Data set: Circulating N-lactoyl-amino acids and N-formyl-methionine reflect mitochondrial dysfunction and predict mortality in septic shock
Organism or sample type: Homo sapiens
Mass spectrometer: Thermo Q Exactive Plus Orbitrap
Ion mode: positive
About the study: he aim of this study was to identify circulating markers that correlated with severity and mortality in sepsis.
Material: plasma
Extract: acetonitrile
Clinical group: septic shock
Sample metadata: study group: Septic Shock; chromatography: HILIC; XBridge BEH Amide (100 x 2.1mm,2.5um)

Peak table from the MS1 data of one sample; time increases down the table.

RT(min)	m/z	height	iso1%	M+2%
6.63	178.059	4.9e5	-	-
6.63	221.077	2.3e5	-	-
6.65	134.045	2.9e5	-	-
6.65	161.129	2.3e5	-	-
6.67	129.066	1.4e6	-	-
6.67	159.077	1.2e6	-	-
6.67	143.082	7.0e5	-	-
6.67	75.947	5.6e5	-	-
6.67	75.946	2.1e5	-	-
6.67	124.037	2.0e5	-	-
6.67	247.099	1.8e5	-	-
6.67	85.076	1.8e5	-	-
6.67	127.050	1.8e5	-	-
6.67	145.097	1.4e5	-	-
6.69	114.055	1.4e6	-	-
6.69	88.039	1.1e6	-	-
6.69	290.378	6.1e5	-	-
6.69	146.044	5.2e5	-	-
6.69	238.038	3.8e5	-	-
6.69	73.398	3.4e5	-	-
6.69	638.100	2.6e5	-	-
6.69	73.524	2.2e5	-	-
6.69	86.057	1.6e5	-	-
6.71	186.539	1.7e6	-	-
6.71	645.118	1.3e6	33	-
6.71	73.273	1.1e6	-	-
6.71	166.026	1.1e6	-	-
6.71	86.060	9.7e5	-	-
6.71	295.856	8.8e5	-	-
6.71	175.031	7.8e5	-	-
6.71	627.129	7.2e5	-	-
6.71	292.761	4.9e5	-	-
6.71	101.071	2.5e5	-	-
6.71	74.060	2.5e5	-	-
6.71	101.047	2.1e5	-	-
6.71	248.089	1.9e5	-	-
6.71	217.082	1.8e5	-	-
6.71	721.103	1.6e5	-	-
6.71	72.081	1.4e5	-	-
6.71	81.045	1.0e5	-	-
6.71	95.060	1.0e5	-	-
6.73	371.075	1.0e6	-	-
6.73	349.054	9.8e5	-	-
6.73	331.547	9.2e5	-	-
6.73	287.054	8.2e5	-	-
6.73	665.076	7.3e5	-	-
6.73	429.012	7.0e5	-	-
6.73	991.120	6.6e5	-	-
6.73	507.055	6.1e5	-	-
6.73	661.583	5.2e5	-	-
6.73	293.436	4.7e5	-	-
6.73	290.385	4.6e5	-	-
6.73	295.850	4.6e5	-	-
6.73	390.082	4.1e5	-	-
6.73	78.768	4.1e5	-	-
6.73	82.759	3.7e5	-	-
6.73	369.001	3.0e5	-	-
6.73	83.060	2.9e5	-	-
6.73	676.047	2.4e5	-	-
6.73	120.011	1.5e5	-	-
6.73	125.986	1.4e5	-	-
6.75	683.064	3.8e5	-	-
6.77	395.185	1.1e6	18	-
6.77	203.139	5.0e5	-	-
6.77	393.057	2.6e5	-	-
6.77	74.097	2.6e5	-	-
6.77	256.300	1.2e5	-	-
6.79	315.055	6.2e5	-	-
6.79	277.140	3.0e5	-	-
6.79	546.203	1.4e5	-	-
6.79	240.605	1.3e5	-	-
6.79	230.122	1.3e5	-	-
6.81	732.731	2.1e5	-	-
6.81	667.100	1.9e5	-	-
6.81	314.888	1.3e5	-	-
6.81	153.066	1.2e5	-	-
6.83	629.153	3.1e5	-	-
6.83	287.146	2.8e5	-	-
6.83	316.103	1.4e5	-	-
6.83	731.730	1.4e5	76	-
6.83	420.163	1.0e5	-	-
6.83	429.023	9.3e4	-	-
6.83	336.140	8.7e4	-	-
6.83	192.050	8.1e4	-	-
6.83	363.224	7.7e4	-	-
6.83	337.050	7.7e4	-	-
6.85	349.017	9.8e5	-	-
6.85	317.056	3.1e5	-	-
6.85	375.009	2.7e5	-	-
6.85	281.107	1.5e5	-	-
6.85	268.102	1.5e5	-	-
6.85	407.214	1.3e5	-	-
6.85	141.066	1.1e5	-	-
6.85	350.211	1.1e5	-	-
6.85	115.050	1.1e5	-	-
6.85	338.065	9.0e4	-	-
6.85	651.134	9.0e4	-	-
6.85	689.082	7.9e4	-	-
6.85	472.180	7.9e4	-	-
6.87	131.082	1.6e6	-	-
6.87	345.068	6.7e5	15	-
6.87	191.103	5.4e5	12	-
6.87	281.117	4.1e5	17	-
6.87	171.077	4.0e5	10	-
6.87	351.013	3.6e5	-	-
6.87	451.167	3.2e5	-	-
6.87	190.097	2.6e5	-	-
6.87	451.204	2.6e5	-	-
6.87	323.181	1.8e5	-	-
6.87	266.160	1.7e5	-	-
6.87	203.103	1.5e5	-	-
6.87	204.123	1.4e5	-	-
6.87	344.014	1.4e5	-	-
6.87	367.207	1.3e5	-	-
6.87	159.113	9.0e4	-	-
6.87	122.071	8.7e4	-	-
6.87	263.124	8.6e4	-	-
6.88	282.058	6.2e5	12	11
6.88	177.087	6.0e5	10	-
6.88	473.149	5.1e5	16	-
6.88	263.088	1.8e5	-	-
6.88	315.148	1.0e5	-	-
6.88	375.188	1.0e5	-	-
6.90	347.018	7.3e5	11	-
6.90	428.176	2.7e5	-	-
6.90	394.146	2.1e5	-	-
6.90	419.178	2.0e5	17	-
6.90	241.070	2.0e5	27	-
6.90	416.128	1.8e5	-	-
6.90	351.213	1.4e5	-	-
6.90	370.999	1.2e5	-	-
6.90	188.176	1.2e5	-	-
6.90	302.020	9.1e4	-	-
6.90	307.150	8.3e4	-	-
6.90	360.150	8.1e4	-	-
6.92	343.192	1.1e6	-	-
6.92	171.096	5.3e5	18	-
6.92	450.158	4.5e5	-	-
6.92	337.143	3.1e5	15	-
6.92	175.083	2.5e5	-	-
6.92	360.079	1.3e5	-	-
6.92	273.156	1.0e5	-	-
6.92	466.132	9.5e4	-	-
6.92	396.990	8.2e4	-	-
6.94	129.102	7.8e5	7	-
6.94	365.106	1.8e5	13	-
6.94	232.141	1.7e5	-	-
6.94	148.080	1.1e5	-	-
6.94	198.038	9.9e4	-	-
6.94	222.080	9.6e4	-	-
6.94	253.119	8.4e4	-	-
6.96	176.067	8.3e5	6	-
6.96	295.150	8.1e5	11	-
6.96	301.170	3.5e5	-	-
6.96	249.072	2.3e5	-	-
6.96	257.074	1.3e5	-	-
6.96	511.163	1.3e5	-	-
6.99	239.139	1.7e6	12	-
6.99	114.066	1.2e6	-	-
6.99	359.044	2.7e5	-	-
6.99	332.193	2.1e5	-	-
6.99	305.146	2.0e5	-	-
6.99	381.026	9.9e4	-	-
6.99	430.162	9.4e4	-	-
7.01	318.177	5.0e5	12	-
7.01	294.094	4.1e5	-	-
7.01	436.143	2.6e5	-	-
7.01	190.119	1.1e5	-	-
7.05	309.166	1.2e6	13	-
7.05	219.134	9.8e5	9	-
7.05	110.071	6.0e5	5	-
7.05	315.186	5.7e5	-	-
7.05	276.156	3.8e5	-	-
7.05	291.155	3.2e5	-	-
7.05	255.134	3.0e5	-	-
7.05	319.162	2.9e5	15	-
7.05	359.125	1.7e5	-	-
7.05	152.092	1.2e5	-	-
7.05	168.946	1.0e5	-	-
7.05	620.770	8.8e4	87	-
7.07	88.076	4.5e5	-	-
7.07	218.109	2.2e5	-	-
7.07	324.165	1.9e5	-	-
7.07	258.145	1.7e5	-	-
7.07	771.265	1.6e5	37	-
7.07	169.058	1.3e5	-	-
7.07	146.980	1.1e5	-	-
7.07	284.995	8.3e4	-	-
7.07	243.109	7.8e4	-	-
7.09	265.122	1.7e5	-	-
7.09	249.145	9.2e4	-	-
7.11	128.954	9.6e5	-	-
7.11	164.921	1.9e5	-	-
7.11	527.159	1.2e5	-	-
7.11	322.077	1.1e5	-	-
7.11	522.203	9.6e4	-	-
7.13	118.086	1.5e6	-	-
7.13	130.050	1.4e6	6	-
7.13	114.092	5.2e5	-	-
7.13	80.050	3.6e5	-	-
